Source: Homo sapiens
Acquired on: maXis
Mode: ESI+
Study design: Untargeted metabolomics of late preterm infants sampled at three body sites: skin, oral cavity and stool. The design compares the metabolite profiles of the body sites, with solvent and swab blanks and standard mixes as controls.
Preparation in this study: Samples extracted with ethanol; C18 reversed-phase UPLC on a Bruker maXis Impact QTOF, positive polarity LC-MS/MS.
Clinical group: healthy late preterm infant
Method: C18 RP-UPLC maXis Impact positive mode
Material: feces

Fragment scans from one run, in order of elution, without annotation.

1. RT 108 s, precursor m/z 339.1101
105.0345 (16)
163.0760 (16)
337.1039 (100)
339.1101 (4)

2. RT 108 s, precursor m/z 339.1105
105.0332 (23)
149.0128 (5)
163.0750 (14)
181.0475 (4)
191.0216 (4)
337.1049 (100)
339.1088 (5)

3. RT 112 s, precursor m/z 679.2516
337.1044 (56)
338.1064 (11)
365.1363 (100)
366.1385 (18)

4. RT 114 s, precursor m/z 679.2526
337.1052 (51)
338.1086 (10)
365.1375 (100)
366.1393 (21)
367.1401 (4)

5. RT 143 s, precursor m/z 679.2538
337.1053 (53)
338.1074 (10)
365.1367 (100)
366.1403 (19)
367.1416 (4)

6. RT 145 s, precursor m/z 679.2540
337.1066 (57)
338.1085 (9)
365.1361 (100)
366.1395 (26)
367.1407 (4)

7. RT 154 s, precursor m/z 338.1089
121.0662 (100)
122.0704 (13)
169.0180 (11)
201.1023 (31)
219.1110 (15)
338.1111 (39)

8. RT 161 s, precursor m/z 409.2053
233.0759 (3)
368.2290 (3)
391.1952 (91)
392.1973 (18)
393.2021 (5)
409.2055 (100)

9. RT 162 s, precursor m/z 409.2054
391.1951 (96)
392.1988 (21)
393.1967 (4)
409.2061 (100)

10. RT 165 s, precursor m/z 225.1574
95.0600 (6)
96.0693 (23)
105.0348 (6)
105.0707 (4)
109.0766 (7)
136.0998 (4)
179.1552 (29)
207.1499 (100)
208.1528 (12)
225.1599 (19)

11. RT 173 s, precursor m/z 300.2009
99.0457 (33)
102.0931 (37)
115.0402 (29)
123.1176 (28)
143.0957 (66)
145.0510 (60)
159.0667 (57)
202.1085 (100)
216.1242 (84)
245.1504 (36)

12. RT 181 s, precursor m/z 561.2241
213.0443 (9)
231.0557 (44)
232.0590 (6)
249.0666 (98)
250.0698 (9)
337.1063 (54)
338.1093 (7)
387.1334 (100)
388.1416 (13)
405.1460 (7)

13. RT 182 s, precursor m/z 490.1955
107.0880 (10)
145.1022 (11)
147.1163 (10)
157.1033 (21)
159.1171 (19)
199.1486 (19)
253.1968 (100)
254.2001 (15)
271.2060 (48)
351.1665 (11)

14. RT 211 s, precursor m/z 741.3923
133.0877 (3)
134.0913 (2)
177.1130 (2)
263.0797 (2)
415.1656 (10)
552.2648 (2)
553.2684 (2)
555.2468 (2)
709.1931 (2)
741.3936 (100)

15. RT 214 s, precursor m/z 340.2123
73.0325 (6)
89.0603 (15)
105.0347 (100)
121.0667 (18)
133.0888 (7)
163.0769 (85)
183.1004 (6)
222.1519 (6)
245.0714 (7)
338.1106 (19)

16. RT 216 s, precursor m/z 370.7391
73.0311 (17)
80.0570 (15)
87.0468 (11)
89.0611 (100)
102.0696 (21)
109.1014 (9)
124.0826 (9)
133.0880 (69)
135.1173 (8)
177.1145 (32)

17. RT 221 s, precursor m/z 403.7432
89.0617 (100)
133.0866 (72)
144.0791 (34)
177.1144 (47)
207.0555 (51)
218.0984 (45)
233.0762 (62)
251.0811 (41)
277.0989 (52)
381.1970 (51)

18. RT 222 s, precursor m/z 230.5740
77.0406 (8)
95.0507 (13)
105.0354 (100)
106.0388 (10)
149.0614 (46)
150.0646 (8)
160.9929 (15)
179.0034 (35)
197.0143 (55)
215.0248 (86)

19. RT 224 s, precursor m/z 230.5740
77.0404 (8)
95.0505 (11)
105.0352 (98)
106.0387 (10)
149.0614 (48)
160.9928 (14)
179.0037 (34)
197.0142 (63)
215.0248 (100)
216.0278 (10)

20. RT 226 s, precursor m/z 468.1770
105.0354 (33)
195.0675 (28)
258.0851 (33)
267.0916 (43)
273.0991 (30)
279.1418 (26)
282.1048 (35)
285.0674 (32)
363.1307 (100)
371.1152 (23)

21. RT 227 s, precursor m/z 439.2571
87.0465 (4)
89.0612 (30)
124.0839 (4)
133.0875 (36)
177.1151 (13)
221.1397 (5)
231.1036 (5)
233.0807 (100)
239.0022 (4)
283.0273 (4)

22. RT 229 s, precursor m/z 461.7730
87.0464 (8)
89.0610 (84)
102.0684 (9)
124.0823 (8)
133.0876 (100)
144.0782 (12)
177.1142 (42)
221.1401 (10)
233.0814 (10)
251.1639 (12)

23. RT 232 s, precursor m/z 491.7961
89.0615 (80)
102.0693 (16)
133.0873 (100)
144.0789 (24)
166.0921 (15)
177.1135 (54)
221.1421 (16)
233.0757 (15)
251.0829 (15)
469.2516 (22)

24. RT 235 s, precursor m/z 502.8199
73.0310 (9)
87.0474 (12)
89.0617 (75)
102.0700 (22)
124.0821 (13)
133.0879 (100)
144.0781 (10)
155.1016 (10)
177.1137 (49)
501.2669 (13)

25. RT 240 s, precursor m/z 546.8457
87.0454 (4)
89.0612 (17)
124.0820 (5)
133.0879 (28)
144.0789 (5)
177.1143 (14)
233.0820 (13)
337.1082 (100)
338.1116 (19)
545.2891 (6)

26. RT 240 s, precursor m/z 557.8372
89.0615 (66)
102.0688 (17)
124.0820 (9)
133.0876 (100)
134.0894 (10)
144.0790 (27)
166.0924 (18)
177.1145 (54)
221.1400 (20)
277.1013 (10)

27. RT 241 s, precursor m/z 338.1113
105.0341 (24)
121.0683 (32)
137.0981 (23)
153.0933 (22)
197.0172 (39)
215.0270 (47)
292.1310 (22)
318.1836 (23)
336.1870 (22)
338.1094 (100)

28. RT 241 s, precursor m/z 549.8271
89.0613 (9)
133.0874 (14)
144.0789 (3)
177.1132 (5)
233.0794 (12)
337.1085 (100)
338.1112 (23)
339.1141 (4)

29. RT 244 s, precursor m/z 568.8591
89.0613 (6)
102.0695 (3)
133.0871 (7)
184.0746 (5)
487.1747 (5)
487.3106 (4)
567.3391 (100)

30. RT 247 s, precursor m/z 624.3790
477.9935 (4)
540.0114 (10)
558.0224 (3)
622.0352 (100)

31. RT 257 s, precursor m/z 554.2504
121.0665 (5)
133.1026 (6)
158.1181 (8)
337.1072 (8)
365.1431 (5)
536.2389 (12)
551.3148 (13)
552.2415 (6)
552.3436 (6)
554.2509 (100)

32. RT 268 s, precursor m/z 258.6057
105.0348 (100)
106.0384 (12)
160.9934 (4)
163.0765 (42)
164.0830 (5)
179.0052 (11)
197.0130 (19)
215.0234 (26)

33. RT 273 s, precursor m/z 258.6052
95.0505 (6)
105.0350 (96)
106.0382 (8)
160.9930 (17)
163.0771 (34)
179.0029 (39)
197.0137 (69)
215.0243 (100)
216.0275 (8)
233.0348 (7)

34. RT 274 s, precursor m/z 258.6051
105.0350 (100)
106.0379 (8)
160.9927 (13)
163.0767 (31)
164.0800 (6)
179.0034 (27)
197.0138 (53)
215.0246 (82)
216.0273 (7)
229.0403 (6)

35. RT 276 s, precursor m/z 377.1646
105.0347 (21)
179.0030 (21)
197.0135 (39)
197.0854 (23)
206.0894 (12)
209.0702 (13)
215.0241 (61)
258.1035 (100)
295.0875 (40)
313.0987 (23)

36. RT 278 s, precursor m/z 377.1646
105.0347 (25)
179.0025 (22)
197.0138 (41)
197.0852 (24)
206.0902 (13)
209.0700 (12)
215.0242 (68)
258.1035 (100)
295.0877 (56)
313.0984 (28)

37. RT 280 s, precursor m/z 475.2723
105.0347 (21)
117.0922 (10)
163.0769 (100)
164.0799 (8)
239.1299 (35)
261.1112 (6)
281.2292 (3)

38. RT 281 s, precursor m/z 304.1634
105.0348 (45)
179.0036 (27)
191.0598 (21)
197.0138 (58)
215.0239 (100)
229.0759 (18)
231.0911 (26)
247.0867 (40)
269.1074 (64)
287.1183 (73)

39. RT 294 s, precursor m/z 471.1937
125.0955 (3)
133.1035 (3)
233.0796 (27)
234.0813 (7)
245.0701 (4)
261.1111 (100)
262.1122 (12)
263.0832 (6)
371.2608 (6)
471.1948 (5)

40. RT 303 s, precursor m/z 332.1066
105.0348 (25)
149.0605 (100)
150.0641 (10)
177.0288 (4)

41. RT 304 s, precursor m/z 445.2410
105.0352 (12)
149.0606 (59)
150.0641 (5)
163.0747 (5)
217.1039 (5)
233.0775 (19)
275.1108 (33)
333.0947 (32)
387.2343 (7)
445.2437 (100)

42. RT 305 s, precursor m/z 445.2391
101.0234 (7)
105.0351 (19)
145.0500 (10)
149.0608 (72)
163.0748 (29)
233.0782 (44)
275.1107 (23)
309.2498 (7)
333.0945 (50)
445.2430 (100)

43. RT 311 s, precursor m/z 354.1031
93.0708 (60)
105.0353 (85)
107.0859 (73)
119.0866 (59)
121.1013 (66)
135.1162 (84)
145.1004 (100)
215.0248 (71)
275.2036 (57)
354.1027 (87)

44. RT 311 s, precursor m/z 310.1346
81.0709 (65)
105.0338 (56)
107.0865 (64)
109.0995 (55)
121.1015 (55)
137.0964 (56)
149.0985 (82)
215.0208 (58)
237.1028 (71)
310.1328 (100)

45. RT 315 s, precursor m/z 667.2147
227.1447 (8)
335.2175 (7)
337.1043 (100)
338.1089 (20)
353.0986 (76)
354.1034 (15)
549.2308 (13)
609.2523 (24)
610.2556 (6)
665.3702 (6)

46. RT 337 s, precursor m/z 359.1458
105.0334 (57)
106.0353 (8)
109.1024 (6)
147.0441 (100)
149.0585 (17)
163.0748 (37)
164.0809 (9)
191.0685 (10)
243.0983 (9)
359.1448 (56)

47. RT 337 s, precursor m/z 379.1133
105.0336 (5)
107.0857 (6)
149.0612 (12)
215.0219 (7)
215.1304 (6)
259.0864 (6)
305.2942 (21)
332.2975 (9)
377.2280 (5)
379.1127 (100)

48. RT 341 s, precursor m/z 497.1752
233.0772 (32)
234.0797 (4)
261.1076 (4)
305.0967 (1)
381.0918 (26)
382.0941 (6)
497.1748 (100)

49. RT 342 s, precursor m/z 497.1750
129.0532 (4)
233.0768 (30)
234.0801 (4)
261.1075 (5)
277.0672 (12)
278.0703 (2)
305.0986 (2)
381.0923 (29)
382.0965 (6)
497.1752 (100)

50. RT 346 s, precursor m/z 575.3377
125.0953 (10)
189.1105 (10)
227.1262 (14)
261.1080 (74)
262.1134 (8)
335.2183 (9)
337.1025 (100)
338.1059 (18)
365.1336 (26)
387.2317 (9)

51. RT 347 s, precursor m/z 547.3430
233.0766 (12)
261.1068 (4)
335.2177 (11)
337.0425 (3)
337.1018 (65)
338.1033 (15)
339.1039 (3)
544.3434 (3)
545.3514 (20)
547.3433 (100)

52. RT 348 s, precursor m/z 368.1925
105.0331 (7)
107.0859 (12)
134.9840 (18)
152.9936 (77)
162.9788 (47)
163.0730 (9)
180.9886 (100)
181.9884 (7)
198.9992 (21)
366.1334 (8)

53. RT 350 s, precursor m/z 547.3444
149.0575 (4)
233.0764 (26)
234.0799 (6)
261.1121 (5)
335.2175 (6)
337.1029 (100)
337.2331 (5)
338.1064 (25)
545.2886 (7)
545.3585 (29)

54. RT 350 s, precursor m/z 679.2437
335.2187 (5)
337.1023 (52)
338.1037 (6)
365.1327 (100)
365.1912 (8)
366.1358 (23)
367.1425 (5)
381.1286 (6)
385.1855 (6)
677.4357 (16)

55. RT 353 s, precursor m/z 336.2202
89.0248 (14)
105.0322 (56)
149.0600 (21)
195.0977 (16)
197.0095 (20)
215.0225 (30)
247.0855 (17)
285.0614 (21)
294.2407 (54)
336.2212 (100)

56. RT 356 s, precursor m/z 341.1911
105.0331 (100)
105.0691 (6)
109.1012 (6)
163.0746 (98)
197.0110 (6)
247.0822 (5)
269.1317 (7)
285.1281 (5)
339.1099 (5)
341.1903 (47)

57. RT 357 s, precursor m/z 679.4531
335.2167 (5)
337.1028 (13)
338.1039 (3)
363.1184 (5)
365.1322 (30)
366.1351 (8)
367.1465 (2)
367.2079 (8)
677.4401 (4)
679.4550 (100)

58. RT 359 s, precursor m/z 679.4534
337.1024 (64)
338.1051 (11)
363.1159 (6)
365.1329 (100)
365.1914 (5)
365.2226 (4)
366.1369 (21)
367.2057 (9)
677.4350 (5)
679.4557 (87)

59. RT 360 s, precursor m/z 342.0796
105.0332 (100)
149.0587 (64)
150.9827 (17)
163.0749 (10)
168.9939 (9)
195.0086 (11)
212.9823 (16)
230.9914 (8)
238.9984 (19)
283.0236 (21)

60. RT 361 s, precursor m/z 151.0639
77.0392 (26)
78.0425 (3)
95.0491 (32)
96.0524 (4)
105.0346 (100)
106.0377 (16)
149.0589 (18)

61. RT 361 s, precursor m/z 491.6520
105.0332 (40)
149.0589 (62)
215.0210 (11)
285.0621 (10)
334.0938 (100)
335.0962 (12)
371.0771 (13)
389.0874 (9)
475.1025 (30)
476.1060 (8)

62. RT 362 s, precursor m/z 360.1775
105.0333 (29)
149.0588 (100)
150.0611 (10)

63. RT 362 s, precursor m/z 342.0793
105.0333 (100)
106.0358 (8)
149.0588 (70)
150.9831 (19)
163.0744 (7)
168.9931 (9)
195.0090 (10)
212.9824 (18)
238.9983 (20)
283.0232 (23)

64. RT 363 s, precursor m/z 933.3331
469.0427 (9)
619.2188 (100)
620.2225 (35)
621.2211 (11)
637.2288 (11)
638.2315 (4)

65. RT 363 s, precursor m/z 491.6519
105.0331 (39)
149.0587 (61)
215.0206 (11)
285.0622 (9)
334.0934 (100)
335.0963 (12)
371.0769 (12)
389.0870 (10)
475.1020 (28)
476.1054 (8)

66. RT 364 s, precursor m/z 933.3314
469.0420 (8)
619.2180 (100)
620.2216 (34)
621.2194 (11)
637.2280 (12)
638.2316 (4)

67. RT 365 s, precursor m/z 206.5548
77.0395 (11)
95.0487 (22)
105.0337 (100)
106.0437 (7)
117.0004 (10)
150.9844 (20)
160.9905 (23)
168.9919 (9)
179.0006 (35)
197.0098 (84)

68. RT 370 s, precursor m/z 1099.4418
477.2608 (1)
478.2606 (1)
859.3660 (1)
919.3825 (1)
979.4021 (5)
980.4059 (2)
1039.4246 (14)
1040.4270 (9)
1041.4259 (3)
1099.4434 (100)

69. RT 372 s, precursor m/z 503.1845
105.0331 (12)
149.0581 (100)
150.0614 (10)
193.0829 (5)

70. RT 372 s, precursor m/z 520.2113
99.0437 (3)
105.0329 (11)
149.0581 (100)
150.0615 (10)
193.0832 (6)
337.1236 (4)

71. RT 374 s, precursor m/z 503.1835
99.0427 (4)
105.0327 (16)
149.0579 (100)
150.0611 (12)
163.0739 (3)
193.0824 (5)
282.0797 (6)
501.2938 (3)
501.3321 (4)

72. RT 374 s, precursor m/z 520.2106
99.0410 (3)
105.0328 (11)
106.0358 (3)
149.0581 (100)
150.0626 (10)
163.0724 (6)
184.0707 (15)
193.0841 (5)
337.1248 (3)
373.2197 (3)

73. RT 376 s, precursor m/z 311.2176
81.0703 (5)
105.0327 (21)
107.0843 (5)
125.0950 (5)
140.9938 (9)
149.0586 (51)
165.1254 (5)
275.1988 (5)
293.2073 (100)
294.2106 (23)

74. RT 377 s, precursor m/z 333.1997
105.0323 (32)
106.0360 (4)
149.0581 (100)
150.0614 (11)
197.0084 (4)
215.0201 (6)
233.0680 (3)

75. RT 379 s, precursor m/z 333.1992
105.0319 (25)
149.0580 (100)
150.0611 (11)
197.0092 (4)
215.0200 (6)
247.0799 (3)
285.0610 (3)
333.2002 (6)

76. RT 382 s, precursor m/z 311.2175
81.0699 (6)
95.0847 (5)
105.0327 (47)
105.0699 (5)
111.0412 (7)
149.0578 (100)
215.0193 (5)
293.2069 (41)
294.2089 (10)
295.2186 (5)

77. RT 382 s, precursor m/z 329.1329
91.0538 (4)
105.0324 (37)
119.0476 (52)
120.0505 (4)
149.0580 (100)
150.0602 (5)
163.0731 (84)
164.0773 (9)

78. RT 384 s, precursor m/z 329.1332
91.0557 (4)
105.0321 (25)
119.0477 (43)
120.0488 (4)
149.0578 (100)
150.0620 (5)
163.0731 (68)
164.0760 (6)

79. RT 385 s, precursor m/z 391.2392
105.0328 (10)
149.0580 (11)
163.0753 (9)
197.0072 (7)
311.1845 (5)
367.1682 (5)
389.2473 (5)
391.2408 (100)

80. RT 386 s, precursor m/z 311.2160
95.0490 (8)
105.0322 (49)
109.0993 (8)
123.0413 (11)
125.0943 (11)
133.0963 (8)
149.0576 (100)
151.1083 (8)
193.1188 (61)
194.1233 (14)

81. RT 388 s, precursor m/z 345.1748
95.0474 (3)
105.0322 (46)
158.9796 (3)
163.0728 (45)
164.0766 (5)
215.0416 (8)
233.0506 (16)
289.1133 (58)
290.1148 (6)
345.1741 (100)

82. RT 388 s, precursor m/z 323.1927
109.0037 (10)
136.9979 (100)
138.0008 (3)
155.0082 (11)
211.0695 (4)

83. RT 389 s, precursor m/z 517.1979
105.0323 (12)
149.0575 (100)
150.0610 (12)
193.0828 (7)

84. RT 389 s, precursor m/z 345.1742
105.0324 (74)
106.0366 (6)
149.0576 (8)
163.0727 (85)
164.0779 (9)
215.0405 (5)
233.0503 (19)
289.1121 (46)
290.1151 (9)
345.1744 (100)

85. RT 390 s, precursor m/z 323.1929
109.0035 (11)
136.9977 (100)
138.0015 (3)
155.0085 (11)
211.0685 (3)

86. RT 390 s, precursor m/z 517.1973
104.1063 (10)
105.0319 (8)
146.9786 (6)
149.0574 (100)
150.0606 (12)
193.0836 (5)
233.0776 (6)
313.2702 (8)
459.2386 (40)
460.2432 (8)

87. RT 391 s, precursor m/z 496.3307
86.0957 (5)
104.1057 (24)
124.9977 (7)
184.0703 (100)
185.0733 (6)
313.2685 (5)
478.3207 (4)
496.3312 (18)

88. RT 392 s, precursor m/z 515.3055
86.0956 (10)
104.1048 (78)
146.9780 (16)
149.0584 (13)
184.0700 (13)
313.2676 (33)
459.2387 (100)
460.2468 (10)
478.3233 (15)
515.3013 (13)

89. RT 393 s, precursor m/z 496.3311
86.0958 (5)
104.1057 (24)
124.9978 (6)
184.0702 (100)
185.0733 (6)
258.1053 (3)
313.2680 (5)
478.3214 (3)
496.3310 (17)

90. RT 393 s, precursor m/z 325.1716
98.9828 (46)
105.0341 (4)
110.9820 (31)
136.9960 (12)
138.9772 (62)
156.9865 (100)
157.9939 (5)
197.0103 (7)
213.0481 (8)
215.0199 (9)

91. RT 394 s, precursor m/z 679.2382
337.0981 (100)
338.1022 (19)
365.1294 (64)
366.1323 (14)

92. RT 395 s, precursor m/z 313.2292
105.0319 (30)
149.0570 (100)
150.0607 (4)
313.2293 (12)

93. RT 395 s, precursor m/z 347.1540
105.0317 (100)
106.0352 (32)
107.0373 (9)
149.0570 (20)
163.0731 (43)
164.0763 (30)
165.0789 (16)
178.9976 (7)
197.0116 (12)
215.0199 (23)

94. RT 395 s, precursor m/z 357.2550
105.0320 (92)
106.0364 (3)
163.0726 (100)
164.0757 (7)
357.2544 (89)

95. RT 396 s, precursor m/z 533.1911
105.0319 (96)
106.0351 (8)
163.0725 (75)
215.0182 (13)
362.1209 (75)
363.1237 (10)
399.1038 (9)
503.1275 (100)
504.1305 (31)
521.1368 (12)

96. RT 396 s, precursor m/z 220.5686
77.0390 (14)
95.0467 (14)
105.0323 (90)
150.9808 (28)
160.9870 (14)
168.9922 (12)
178.9991 (34)
197.0086 (62)
215.0192 (100)
216.0229 (8)

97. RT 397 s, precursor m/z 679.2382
333.1964 (6)
334.1998 (5)
337.0980 (100)
338.1013 (19)
365.1287 (60)
366.1318 (15)

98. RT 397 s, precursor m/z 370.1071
95.0466 (4)
105.0321 (100)
106.0335 (6)
148.9870 (4)
150.9827 (7)
163.0728 (41)
191.0107 (4)
209.0213 (12)
212.9806 (4)
253.0103 (19)

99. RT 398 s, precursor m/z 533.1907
105.0321 (100)
163.0722 (85)
164.0759 (9)
215.0179 (15)
362.1215 (78)
363.1247 (10)
399.1029 (10)
503.1283 (99)
504.1299 (31)
521.1391 (12)

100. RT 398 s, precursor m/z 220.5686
77.0381 (16)
95.0477 (10)
105.0329 (79)
150.9813 (27)
160.9892 (19)
168.9927 (9)
178.9987 (35)
197.0089 (59)
215.0188 (100)
216.0227 (7)

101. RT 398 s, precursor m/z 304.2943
91.0531 (100)
92.0562 (8)
212.2334 (96)
213.2359 (15)
304.2944 (78)

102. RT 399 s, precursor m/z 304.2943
91.0529 (100)
92.0579 (8)
105.0334 (5)
212.2328 (84)
213.2360 (20)
263.1943 (3)
304.2944 (90)

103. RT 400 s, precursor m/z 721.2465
105.0320 (3)
163.0720 (29)
365.1289 (100)
366.1324 (22)
367.1365 (4)
379.1074 (39)
380.1127 (9)

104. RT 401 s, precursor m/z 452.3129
89.0582 (19)
111.0427 (12)
145.1189 (33)
155.0676 (100)
157.0841 (26)
163.1296 (41)
173.0780 (18)
217.1018 (13)
295.0659 (12)
317.1891 (24)

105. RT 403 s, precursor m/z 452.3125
89.0590 (18)
105.0311 (18)
145.1202 (19)
149.0584 (16)
155.0685 (100)
157.0833 (23)
163.1303 (42)
173.0775 (17)
317.1892 (27)
331.1453 (22)

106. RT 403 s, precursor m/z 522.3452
86.0943 (6)
104.1057 (24)
105.0320 (7)
124.9974 (6)
163.0723 (5)
184.0696 (100)
185.0722 (6)
339.2830 (7)
503.1276 (5)
522.3427 (21)

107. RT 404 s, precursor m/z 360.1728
105.0317 (99)
106.0346 (6)
163.0721 (100)
164.0755 (8)
178.9982 (4)
197.0077 (6)
215.0180 (11)

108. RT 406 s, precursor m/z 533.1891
105.0317 (93)
163.0721 (100)
215.0181 (15)
301.1029 (27)
362.1200 (72)
381.0929 (14)
399.1025 (46)
503.1264 (75)
504.1297 (23)
521.1359 (29)

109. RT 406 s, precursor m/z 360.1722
105.0316 (93)
106.0348 (6)
163.0719 (100)
164.0752 (9)
178.9977 (4)
197.0081 (7)
215.0182 (11)

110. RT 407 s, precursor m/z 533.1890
105.0317 (94)
163.0718 (100)
215.0181 (14)
301.1025 (26)
362.1194 (65)
381.0933 (14)
399.1022 (49)
503.1263 (76)
504.1295 (25)
521.1359 (26)

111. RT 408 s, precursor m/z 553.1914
105.0326 (5)
106.0495 (2)
149.0557 (6)
163.0722 (5)
164.0736 (1)
333.0865 (21)
334.0898 (3)
431.1558 (15)
432.1624 (5)
553.1915 (100)

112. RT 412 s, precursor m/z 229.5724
77.0374 (8)
95.0465 (19)
105.0323 (67)
106.0346 (5)
160.9892 (15)
178.9975 (39)
197.0073 (77)
198.0137 (5)
215.0174 (100)
216.0240 (6)

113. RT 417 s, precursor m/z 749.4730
89.0621 (8)
133.0886 (15)
144.0800 (4)
177.1151 (9)
247.2099 (9)
291.2373 (7)
746.4540 (11)
746.9568 (10)
747.4623 (5)
749.4626 (100)

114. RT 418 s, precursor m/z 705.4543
89.0620 (50)
121.0674 (27)
133.0885 (100)
165.0938 (19)
177.1156 (47)
247.2100 (54)
291.2376 (41)
702.4267 (72)
702.9295 (56)
703.4320 (26)

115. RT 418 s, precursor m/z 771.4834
89.0622 (8)
133.0883 (16)
166.0935 (4)
177.1155 (8)
247.2099 (10)
291.2365 (8)
768.4679 (11)
768.9696 (11)
769.4771 (6)
771.4761 (100)

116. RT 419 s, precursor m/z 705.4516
89.0628 (49)
121.0679 (29)
133.0896 (100)
144.0817 (22)
177.1169 (49)
247.2118 (55)
291.2383 (37)
702.4322 (89)
702.9342 (71)
703.4366 (35)

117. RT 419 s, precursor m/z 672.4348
89.0628 (63)
121.0680 (23)
133.0896 (100)
144.0813 (30)
177.1171 (51)
247.2119 (70)
291.2393 (52)
407.2131 (35)
451.2409 (36)
495.2685 (30)

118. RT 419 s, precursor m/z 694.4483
89.0628 (60)
121.0679 (26)
133.0896 (100)
144.0809 (30)
177.1163 (49)
247.2116 (76)
291.2387 (52)
407.2126 (33)
451.2403 (35)
669.3981 (30)
